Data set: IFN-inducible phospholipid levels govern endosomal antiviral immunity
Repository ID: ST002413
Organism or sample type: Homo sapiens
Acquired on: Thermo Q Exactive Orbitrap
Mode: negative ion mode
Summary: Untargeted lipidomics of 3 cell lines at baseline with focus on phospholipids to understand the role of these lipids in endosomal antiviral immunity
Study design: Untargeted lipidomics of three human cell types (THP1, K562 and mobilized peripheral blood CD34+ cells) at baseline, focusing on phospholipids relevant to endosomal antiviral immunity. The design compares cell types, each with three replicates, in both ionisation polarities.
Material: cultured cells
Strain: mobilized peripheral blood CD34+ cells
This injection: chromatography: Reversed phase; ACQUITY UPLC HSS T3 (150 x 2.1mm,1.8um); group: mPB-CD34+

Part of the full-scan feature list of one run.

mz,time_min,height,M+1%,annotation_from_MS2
700.943,1.19,6.3e5,-,
590.990,1.19,6.2e5,-,
782.949,1.19,6.2e5,-,
672.994,1.19,5.6e5,-,
596.956,1.19,5.2e5,-,
544.943,1.19,3.4e5,-,
656.999,1.19,3.1e5,-,
456.973,1.19,3.0e5,-,
850.932,1.19,2.6e5,-,
724.987,1.19,2.5e5,-,
768.930,1.19,2.4e5,-,
258.914,1.19,2.2e5,-,
574.995,1.19,2.0e5,-,
626.944,1.19,2.0e5,-,
716.915,1.19,2.0e5,-,
962.929,1.19,1.9e5,-,
283.962,1.19,1.6e5,-,
350.946,1.21,1.2e6,-,
432.950,1.21,1.2e6,-,
514.953,1.21,9.3e5,-,
508.987,1.21,7.0e5,-,
260.976,1.21,6.8e5,-,
200.955,1.21,5.4e5,-,
426.983,1.21,4.8e5,-,
345.017,1.21,4.5e5,-,
427.020,1.21,4.1e5,-,
344.980,1.21,4.1e5,-,
380.936,1.21,4.0e5,-,
298.933,1.21,3.8e5,-,
462.940,1.21,3.7e5,-,
509.023,1.21,3.3e5,-,
342.896,1.21,3.0e5,-,
413.004,1.21,3.0e5,-,
500.938,1.21,2.7e5,-,
536.936,1.21,2.6e5,-,
530.927,1.21,2.5e5,-,
495.008,1.21,2.3e5,-,
642.982,1.21,2.3e5,-,
560.979,1.21,2.1e5,-,
604.923,1.21,2.1e5,-,
506.903,1.21,2.1e5,-,
262.977,1.21,2.0e5,-,
612.930,1.21,2.0e5,-,
582.940,1.21,1.9e5,-,
424.900,1.21,1.9e5,-,
448.924,1.21,1.8e5,-,
492.992,1.21,1.8e5,-,
365.965,1.21,1.7e5,-,
588.906,1.21,1.6e5,-,
410.989,1.21,1.5e5,-,
634.912,1.21,1.4e5,-,
478.976,1.21,1.4e5,-,
574.890,1.21,1.2e5,-,
490.908,1.21,1.2e5,-,
522.919,1.21,1.1e5,-,
158.975,1.21,1.0e5,-,
577.011,1.21,1.0e5,-,
656.893,1.21,9.2e4,-,
178.972,1.24,1.6e6,-,
268.943,1.24,1.3e6,-,
336.931,1.24,3.3e5,-,
418.934,1.24,3.1e5,-,
331.001,1.24,2.6e5,-,
260.893,1.24,2.4e5,-,
246.961,1.24,2.0e5,-,
186.939,1.24,1.7e5,-,
284.917,1.24,1.7e5,-,
263.013,1.24,1.5e5,-,
328.881,1.24,1.5e5,-,
396.973,1.24,1.4e5,-,
410.884,1.24,1.3e5,-,
480.990,1.24,1.2e5,-,
546.964,1.24,1.2e5,-,
454.932,1.24,1.2e5,-,
154.928,1.24,1.1e5,-,
398.989,1.24,1.1e5,-,
320.915,1.24,9.1e4,-,
464.961,1.24,7.4e4,-,
486.922,1.24,7.4e4,-,
434.908,1.24,7.0e4,-,
358.871,1.24,6.3e4,-,
440.916,1.24,6.2e4,-,
328.985,1.24,6.0e4,-,
302.904,1.24,5.0e4,-,
164.957,1.26,4.6e5,-,
254.927,1.26,2.5e5,-,
216.929,1.26,2.0e5,-,
181.009,1.26,1.2e5,-,
248.998,1.26,9.1e4,-,
198.918,1.26,7.6e4,-,
246.982,1.26,6.1e4,-,
306.899,1.26,5.3e4,-,
150.067,1.26,4.5e4,-,
336.889,1.26,4.3e4,-,
194.947,1.28,6.5e4,-,
232.966,1.28,5.3e4,-,
176.936,1.28,5.3e4,-,
162.893,1.31,3.5e4,-,
203.033,1.35,1.4e5,-,
189.017,1.35,8.1e4,-,
164.071,1.35,3.5e4,-,
315.183,1.38,4.1e4,-,
212.980,1.38,4.0e4,-,
609.185,1.38,3.9e4,34,
168.989,1.39,1.2e5,-,
228.161,1.42,4.1e4,-,
160.935,1.43,4.4e4,-,
150.067,1.44,4.3e4,-,
243.161,1.51,9.8e4,14,
336.889,1.64,3.5e4,-,
242.177,1.69,6.4e5,13,C13H24NO3-
150.067,1.86,4.6e4,-,
150.067,2.00,3.9e4,-,
150.067,2.10,4.5e4,12,
165.041,2.26,8.1e4,-,
151.040,2.28,8.0e4,12,
201.026,2.53,9.2e4,-,
178.098,2.53,5.4e4,-,
150.067,2.53,4.3e4,-,
164.083,2.53,3.7e4,-,
223.029,2.67,4.6e4,-,
217.003,2.68,4.5e5,-,
235.974,2.68,3.8e5,7,
225.111,2.68,6.9e4,11,
319.071,2.68,5.9e4,-,
320.068,2.68,5.2e4,-,
301.098,2.68,4.7e4,12,
236.972,2.72,1.1e5,-,
234.976,2.76,2.8e5,-,
177.968,2.90,8.7e4,-,
221.958,2.95,5.9e4,8,
202.988,2.96,1.8e5,-,
318.981,3.13,1.7e5,5,
362.971,3.13,7.4e4,13,
351.204,3.44,1.0e5,18,
337.188,3.44,4.2e4,14,
368.978,3.64,2.2e5,8,
412.968,3.64,1.1e5,6,
447.136,3.65,3.3e5,22,
157.123,3.67,1.2e5,10,
160.935,3.67,4.7e4,-,
248.583,3.67,3.7e4,-,
179.071,3.69,2.3e5,10,
248.081,3.70,1.2e5,-,
497.169,3.70,9.3e4,-,
283.193,4.00,4.3e4,-,
282.209,4.14,9.0e4,21,
223.029,4.25,3.1e5,3,
239.060,4.25,1.4e5,5,
247.033,4.25,4.9e4,12,
224.028,4.26,3.9e4,-,
171.139,4.44,6.5e4,13,
211.134,4.63,8.0e4,15,C12H19O3-
379.235,4.69,9.8e4,20,
365.219,4.69,3.9e4,18,
401.304,4.70,9.6e4,24,
387.288,4.70,6.3e4,19,
307.160,4.78,7.2e4,17,
350.127,4.83,5.6e5,14,
553.287,4.83,3.9e5,29,C24H50NaO8S2-
589.358,4.83,2.8e5,-,
347.152,4.83,1.8e5,20,
531.305,4.83,1.4e5,-,C24H51O8S2-
243.900,4.83,5.5e4,-,
347.189,4.83,5.5e4,19,
185.155,4.83,4.7e4,16,
238.913,4.83,4.5e4,-,
316.891,4.83,4.1e4,26,
405.067,4.83,3.5e4,-,
423.138,4.83,3.5e4,-,
265.149,4.85,3.5e7,13,
297.154,4.85,1.1e6,-,
365.074,4.85,1.9e5,-,
333.137,4.85,1.3e5,14,
241.191,4.85,1.1e5,-,
190.859,4.85,5.5e4,-,
323.107,4.85,4.3e4,-,
200.859,4.85,3.5e4,-,
299.150,4.99,4.7e4,-,
298.158,4.99,1.8e5,-,
309.175,5.37,6.1e5,17,
279.165,5.41,8.9e4,14,
323.170,5.42,3.8e4,26,
379.158,5.51,3.8e4,-,
396.147,5.55,8.2e4,-,
311.170,5.56,4.1e6,18,
393.173,5.57,5.3e4,23,
353.202,5.62,3.9e5,16,
619.291,5.71,4.1e4,27,
313.080,5.72,3.8e4,20,
397.228,5.76,2.0e5,20,
441.255,5.84,9.5e4,23,
485.281,5.89,4.5e4,33,
421.228,5.92,7.4e4,25,
233.155,5.97,1.5e5,16,
293.180,5.99,5.9e5,15,
199.170,6.03,2.5e5,14,
337.186,6.04,3.5e4,24,
429.335,6.08,4.3e4,20,
271.229,6.08,3.9e4,18,
407.266,6.11,1.3e5,21,
393.251,6.11,6.7e4,18,
325.185,6.12,4.9e6,20,
393.173,6.12,6.1e4,22,
410.163,6.13,9.5e4,24,
407.189,6.13,6.2e4,24,
608.360,6.36,3.9e4,30,
422.329,6.37,5.6e4,29,
653.304,6.37,5.6e4,36,
408.313,6.38,6.2e4,30,
299.260,6.39,4.5e4,21,
593.163,6.39,3.6e4,43,
337.207,6.54,2.0e5,17,
221.155,6.56,3.7e4,12,
307.196,6.58,6.1e4,14,
225.186,6.59,9.0e4,14,
249.150,6.66,7.0e4,17,
421.205,6.66,6.7e4,25,
339.201,6.67,4.9e6,21,
424.179,6.67,1.0e5,22,
297.245,6.67,6.3e4,21,
407.189,6.68,6.0e4,26,
213.186,6.71,1.1e5,15,
585.346,6.80,1.9e5,38,C34H49O8-
381.233,6.80,1.4e5,20,
648.342,6.80,6.7e4,48,
653.304,6.81,4.5e4,36,
417.212,6.85,8.0e4,-,
425.260,6.93,9.2e4,20,
469.285,6.99,4.9e4,24,
500.280,7.04,7.0e4,30,
351.222,7.12,4.7e4,16,
476.280,7.13,3.6e4,31,
205.160,7.14,1.3e5,17,
321.212,7.15,6.7e4,19,
473.284,7.21,2.0e5,29,
353.217,7.21,3.6e4,29,
395.249,7.36,3.6e4,23,
239.202,7.38,7.9e4,16,
489.280,7.38,3.5e4,32,
299.203,7.39,7.1e4,16,
664.423,7.40,1.1e5,39,
540.333,7.63,7.0e4,28,LPC 16:0; C24H50NO7P [M+HCOO]-
554.349,7.63,6.1e4,29,
277.218,7.63,4.1e4,20,
227.202,7.66,7.3e5,15,
566.349,7.88,4.8e4,30,LPC 18:1; C26H52NO7P [M+HCOO]-
580.365,7.88,4.6e4,32,C28H55NO9P-
478.296,8.05,7.0e4,20,
253.218,8.14,1.1e6,17,
303.234,8.16,4.1e5,22,
383.176,8.17,7.1e4,-,
457.319,8.19,9.2e4,27,C25H45O7-
223.029,8.20,5.4e4,-,
323.155,8.23,5.6e4,-,
665.358,8.37,4.2e4,-,
332.175,8.38,3.7e4,-,
279.234,8.39,3.8e5,18,
241.218,8.42,4.7e5,18,
329.250,8.42,6.5e4,18,
695.315,8.52,4.6e4,33,
681.299,8.52,3.9e4,29,
329.250,8.55,6.1e4,25,
405.270,8.60,3.7e4,26,
279.234,8.67,1.8e5,18,
341.271,8.70,7.7e4,26,
339.234,8.75,9.8e4,29,
403.266,8.76,5.5e4,33,
305.250,8.80,9.9e4,20,
485.350,8.82,4.1e4,31,
433.334,8.84,1.8e5,26,
267.234,8.85,1.3e5,19,
355.323,9.05,4.1e5,22,
305.250,9.05,5.3e4,19,
255.234,9.12,1.9e7,18,
391.290,9.12,5.7e5,24,
355.160,9.12,3.0e5,24,
337.237,9.12,2.6e5,18,
587.510,9.12,2.0e5,35,
323.222,9.12,2.0e5,20,
340.212,9.12,1.3e5,16,
403.266,9.12,1.2e5,28,
465.308,9.12,1.1e5,31,
194.906,9.12,1.0e5,-,
533.457,9.12,9.6e4,47,C32H62NaO4-
701.597,9.12,7.9e4,63,
371.154,9.12,6.7e4,-,
499.366,9.12,6.1e4,30,C28H51O7-
511.475,9.12,6.1e4,-,C32H63O4-
579.396,9.12,5.8e4,38,
270.110,9.12,5.1e4,-,
405.225,9.12,5.0e4,21,
351.222,9.12,5.0e4,-,
301.239,9.12,5.0e4,21,
615.461,9.12,4.5e4,-,
659.550,9.12,4.4e4,43,
313.193,9.12,4.3e4,-,
431.196,9.12,4.0e4,-,
419.241,9.12,3.9e4,-,
394.264,9.14,7.4e4,-,
331.266,9.19,2.6e5,22,
223.029,9.21,4.5e4,-,
389.292,9.22,1.4e5,24,
375.277,9.22,7.5e4,21,
669.461,9.22,6.0e4,-,
281.250,9.35,2.1e6,20,
242.177,9.35,7.5e4,12,
381.175,9.35,3.6e4,21,
363.253,9.35,3.6e4,24,
473.308,9.43,5.2e4,32,
357.281,9.55,4.9e4,28,
242.177,9.57,9.8e4,18,C13H24NO3-
307.266,9.73,5.8e4,23,
403.266,9.75,3.1e5,29,
269.250,9.75,2.6e5,18,
369.302,9.87,1.5e5,25,C22H41O4-
554.315,9.89,5.9e4,36,
538.319,9.95,6.0e4,30,
521.329,9.95,3.7e4,-,
578.215,9.99,3.7e4,-,
417.323,10.06,4.0e4,-,
403.308,10.07,5.1e4,-,
415.323,10.10,8.5e4,32,
505.335,10.17,1.3e5,31,
417.324,10.21,2.3e5,23,
403.308,10.21,2.2e5,25,
383.318,10.24,9.3e4,24,
283.265,10.35,1.4e7,20,
365.268,10.35,5.5e5,21,
351.253,10.35,5.5e5,19,C19H36NaO4-
368.243,10.35,3.2e5,20,
589.520,10.35,2.7e5,39,C36H70NaO4-
615.541,10.35,2.4e5,46,
383.191,10.35,2.1e5,24,
729.629,10.35,1.5e5,52,
379.254,10.35,1.3e5,-,
493.341,10.35,1.2e5,33,
341.224,10.35,1.1e5,14,
433.256,10.35,1.1e5,22,
461.335,10.35,9.6e4,-,
522.324,10.35,9.4e4,-,
399.186,10.35,7.6e4,-,
495.306,10.35,7.2e4,35,
329.271,10.35,7.1e4,-,
687.581,10.35,6.6e4,48,
459.228,10.35,6.3e4,48,
450.247,10.35,5.9e4,-,
201.889,10.35,5.8e4,-,
367.227,10.35,5.3e4,-,
446.210,10.35,5.1e4,-,
607.427,10.35,5.1e4,-,
447.272,10.35,5.0e4,-,
419.241,10.35,4.9e4,25,
445.212,10.35,4.9e4,-,
515.219,10.35,4.7e4,36,
381.242,10.35,4.6e4,-,
788.549,10.37,7.0e4,-,
385.313,10.39,9.0e4,-,
832.611,10.44,8.7e4,-,PC 36:1; C44H86NO8P [M+HCOO]-
309.281,10.44,7.3e4,19,
789.552,10.46,3.7e4,41,
459.329,10.48,2.1e6,35,
505.335,10.48,2.2e5,38,
495.306,10.48,6.4e4,-,
834.625,10.48,4.2e4,-,
743.601,10.48,4.0e4,-,
790.600,10.51,7.1e4,47,
744.558,10.51,6.3e4,-,
833.614,10.58,4.9e4,-,
543.361,10.67,7.8e4,36,
519.350,10.69,4.9e4,-,
846.626,10.72,4.9e4,-,PC 36:1; C44H86NO8P [M+CH3COO]-
517.371,10.72,4.0e4,-,
883.538,10.76,2.0e5,55,PI 38:5; C47H81O13P [M-H]-
804.616,10.81,3.8e4,-,
859.538,10.88,3.9e4,43,
397.334,10.90,2.6e5,28,C24H45O4-
1194.815,10.90,6.1e4,61,
297.281,10.90,4.8e4,-,
1180.799,10.93,6.8e4,62,
818.595,10.97,3.7e4,-,
816.616,10.99,4.3e4,-,C45H87NO9P-
505.335,11.02,5.8e5,38,
519.350,11.02,3.5e5,37,
522.324,11.02,2.6e5,42,
543.361,11.02,1.3e5,38,
728.563,11.09,5.3e5,45,PE O-36:2; C41H80NO7P [M-H]-
911.570,11.20,4.1e4,64,
885.554,11.23,6.8e5,53,
411.350,11.23,8.0e4,25,
425.366,11.23,4.4e4,-,
861.554,11.27,9.9e4,52,PI 36:2; C45H83O13P [M-H]-
460.332,11.30,4.0e5,16,
747.523,11.34,6.4e4,58,
423.423,11.37,5.1e4,36,
311.297,11.39,3.8e5,22,
337.313,11.39,1.1e5,-,
754.579,11.44,5.1e4,55,
244.898,11.48,7.6e4,-,
340.204,11.51,2.2e5,-,
